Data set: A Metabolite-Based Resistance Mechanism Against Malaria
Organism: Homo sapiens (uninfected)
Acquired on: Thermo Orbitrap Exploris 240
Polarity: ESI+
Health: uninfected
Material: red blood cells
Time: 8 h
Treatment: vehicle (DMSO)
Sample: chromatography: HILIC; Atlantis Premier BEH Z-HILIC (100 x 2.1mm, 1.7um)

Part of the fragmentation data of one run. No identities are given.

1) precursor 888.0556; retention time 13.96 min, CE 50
653.268/879
677.976/999
796.977/927

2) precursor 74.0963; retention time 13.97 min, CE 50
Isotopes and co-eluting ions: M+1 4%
46.065/107
74.096/999

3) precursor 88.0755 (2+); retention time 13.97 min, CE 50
43.018/184
70.065/409
88.076/999
95.972/90
159.870/84

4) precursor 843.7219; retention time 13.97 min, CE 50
460.781/999
780.398/996

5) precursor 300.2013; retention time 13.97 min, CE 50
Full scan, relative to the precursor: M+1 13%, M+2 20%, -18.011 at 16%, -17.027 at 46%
87.902/813
274.027/999

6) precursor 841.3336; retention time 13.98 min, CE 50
466.277/230
467.186/235
538.216/284
553.314/515
637.335/409
654.361/876
655.372/314
656.373/370
729.414/280
741.768/323
742.419/364
767.447/999
768.452/329
831.455/290
837.962/329

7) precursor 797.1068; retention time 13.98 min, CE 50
654.357/999
670.632/446
767.438/805

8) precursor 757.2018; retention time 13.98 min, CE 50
755.198/999

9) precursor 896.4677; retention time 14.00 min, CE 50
415.291/730
418.376/882
423.934/717
444.414/839
445.919/824
454.474/676
470.180/699
479.458/905
495.251/719
516.018/788
532.747/823
546.763/749
550.662/727
559.800/826
571.786/888
652.270/899
681.268/848
715.051/999
719.602/911
720.367/812
757.097/999
820.837/724

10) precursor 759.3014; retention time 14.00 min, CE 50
584.111/999

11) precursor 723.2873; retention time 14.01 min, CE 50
110.072/999
118.894/456
120.081/480
129.103/513
463.081/527
473.927/406

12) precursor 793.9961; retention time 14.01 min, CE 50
84.329/889
91.956/999
150.060/742
228.415/862

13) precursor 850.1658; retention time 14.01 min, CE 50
100.142/108
107.314/90
110.071/999
120.081/210
129.103/280
139.286/130
146.727/141
153.583/104
164.570/106

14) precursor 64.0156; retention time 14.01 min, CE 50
40.771/798
41.031/794
41.627/768
41.634/854
42.676/783
44.238/947
44.862/814
45.649/762
46.225/766
47.280/917
47.980/811
48.196/937
50.078/685
52.005/700
53.660/802
53.781/999
54.164/853
55.844/825
59.092/854
59.119/762

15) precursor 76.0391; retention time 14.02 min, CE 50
53.541/999

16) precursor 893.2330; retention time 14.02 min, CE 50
472.869/999
699.441/891

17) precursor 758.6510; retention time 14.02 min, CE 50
84.080/710
110.071/999
192.017/279
404.853/273
497.748/272

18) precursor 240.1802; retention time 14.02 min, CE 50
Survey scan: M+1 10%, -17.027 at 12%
51.329/994
51.860/927
120.721/928
196.162/999
202.630/920
225.604/993

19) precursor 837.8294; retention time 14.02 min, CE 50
241.246/999
300.782/858
317.886/839
322.939/939
435.413/864
662.191/930

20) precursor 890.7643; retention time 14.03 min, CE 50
400.164/505
553.304/519
607.353/353
654.360/999
655.364/522
681.354/323
696.392/324
767.447/873
772.931/362
798.795/364
813.126/362
820.486/438
866.496/473
879.827/496

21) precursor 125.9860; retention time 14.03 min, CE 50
49.690/370
55.265/392
60.584/344
84.959/456
106.606/354
108.044/999

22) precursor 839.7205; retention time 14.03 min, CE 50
110.072/999
139.319/340
163.549/346
219.284/426
302.097/330
448.346/345

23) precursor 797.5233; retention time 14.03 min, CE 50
488.880/735
553.303/753
654.356/969
767.437/999

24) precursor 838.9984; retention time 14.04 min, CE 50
100.990/764
110.072/999
123.493/769
175.995/854

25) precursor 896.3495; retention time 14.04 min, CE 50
513.283/758
537.794/912
880.476/999

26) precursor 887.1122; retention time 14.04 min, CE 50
110.071/999
359.737/539
385.166/609
768.692/740

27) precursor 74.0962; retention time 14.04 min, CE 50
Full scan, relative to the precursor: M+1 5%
46.065/104
74.096/999

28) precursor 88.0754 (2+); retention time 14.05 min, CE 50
43.018/206
54.394/81
54.412/82
56.476/80
68.310/81
70.065/445
85.345/75
88.076/999
101.834/82
133.316/86

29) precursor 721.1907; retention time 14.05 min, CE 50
422.803/999

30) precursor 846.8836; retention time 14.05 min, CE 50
466.713/759
559.084/670
639.809/756
846.891/999

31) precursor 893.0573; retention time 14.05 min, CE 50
403.685/994
826.675/999

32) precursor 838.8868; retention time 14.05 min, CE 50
110.071/999
120.081/726
151.006/731
367.271/735

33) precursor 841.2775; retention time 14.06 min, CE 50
400.166/269
450.278/236
553.311/402
582.285/260
608.338/271
610.306/284
637.339/276
654.359/966
655.358/348
747.431/294
749.441/319
767.453/999
768.456/367
773.428/324
831.796/414

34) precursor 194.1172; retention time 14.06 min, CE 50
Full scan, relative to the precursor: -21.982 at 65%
53.970/107
58.065/301
107.049/256
135.044/999
194.117/624

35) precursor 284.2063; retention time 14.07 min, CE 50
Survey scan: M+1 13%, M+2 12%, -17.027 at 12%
57.175/723
60.479/669
68.614/677
89.765/670
222.848/724
228.420/999

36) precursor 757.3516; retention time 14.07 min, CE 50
619.700/999

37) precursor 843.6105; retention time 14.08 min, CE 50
449.191/782
537.811/999

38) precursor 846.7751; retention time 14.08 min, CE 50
480.392/788
511.448/838
654.359/999

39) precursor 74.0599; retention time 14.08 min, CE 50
46.065/999
74.060/53

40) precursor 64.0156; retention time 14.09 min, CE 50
41.333/758
41.616/816
43.835/843
45.757/999
46.627/736
60.990/831
